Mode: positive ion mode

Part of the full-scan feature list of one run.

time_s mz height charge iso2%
605 460.273 2.3e1 - -
605 446.259 1.9e1 - -
605 258.889 1.0e1 - -
605 145.933 9.2e0 - -
605 415.225 4.1e1 1 -
605 158.007 1.6e1 - -
606 117.969 9.1e0 - -
607 146.977 5.8e0 - -
607 102.011 5.1e0 - -
607 112.518 1.4e1 - -
607 102.006 7.1e0 - -
608 142.962 9.1e0 - -
608 110.524 6.1e0 - -
608 117.938 5.1e0 - -
609 171.995 6.8e0 - -
609 115.968 3.2e1 - -
609 113.018 1.7e1 - -
610 223.986 5.1e0 - -
610 191.183 1.4e1 - -
610 114.078 7.6e0 - -
610 213.890 6.4e0 - -
611 100.016 1.3e1 - -
611 102.091 1.1e1 - -
612 143.964 1.8e1 - -
612 137.971 9.7e0 - -
612 111.117 8.1e0 - -
612 199.173 6.1e0 - -
612 159.972 1.9e1 - -
613 360.325 1.5e1 - -
613 295.232 9.1e0 - -
613 114.016 5.7e0 - -
614 135.126 1.3e1 - -
615 111.521 2.5e1 - -
615 158.005 1.8e1 - -
615 169.981 9.1e0 - -
615 109.518 7.1e0 - -
616 139.989 2.8e1 - -
616 201.014 2.8e1 - -
616 176.975 6.1e0 - -
617 182.987 2.7e1 - -
617 113.018 1.5e1 - -
617 369.142 7.1e0 - -
618 572.254 7.6e0 - -
619 677.371 3.9e1 - -
619 705.836 2.1e1 - -
619 795.226 6.1e0 - -
619 515.333 2.9e1 - -
619 185.994 1.3e1 - -
619 102.095 1.3e1 - -
619 114.073 8.8e0 - -
620 171.996 1.4e1 - -
620 140.999 1.1e1 - -
620 309.208 9.1e0 - -
621 704.331 2.9e1 - -
621 366.657 2.3e1 - -
621 368.646 2.1e1 - -
621 285.129 1.8e1 - -
621 368.154 4.6e1 - -
621 101.506 1.0e1 - -
622 112.518 1.5e1 - -
622 130.972 3.1e1 - -
622 376.312 1.7e1 - -
623 186.966 4.4e1 - -
623 111.523 2.3e1 - -
624 130.008 1.1e1 - -
624 381.266 3.0e1 - -
624 241.891 2.7e1 - -
625 169.984 8.1e0 - -
625 100.953 5.4e0 - -
625 115.971 2.3e1 - -
625 111.980 1.7e1 - -
625 102.093 1.6e1 - -
626 139.991 3.0e1 - -
626 145.960 1.0e1 - -
626 102.015 7.5e0 - -
627 112.522 1.5e1 - -
628 130.968 3.1e1 - -
629 182.988 2.1e1 - -
629 158.006 1.7e1 - -
629 153.985 9.7e0 - -
630 521.291 2.5e1 - -
630 277.620 1.0e1 - -
630 184.079 6.1e0 - -
630 110.520 5.1e0 - -
630 186.963 3.4e1 - -
630 143.046 5.1e0 - -
631 617.230 1.4e1 1 -
631 109.522 6.1e0 - -
631 149.960 5.1e0 - -
631 492.282 3.4e1 - -
631 540.319 8.1e0 - -
631 112.956 8.0e0 - -
632 184.989 1.8e1 - -
633 102.096 1.6e1 - -
633 145.930 1.0e1 - -
634 140.956 5.2e0 - -
634 158.004 1.7e1 - -
634 102.033 7.8e0 - -
635 143.966 2.4e1 - -
635 185.990 1.7e1 - -
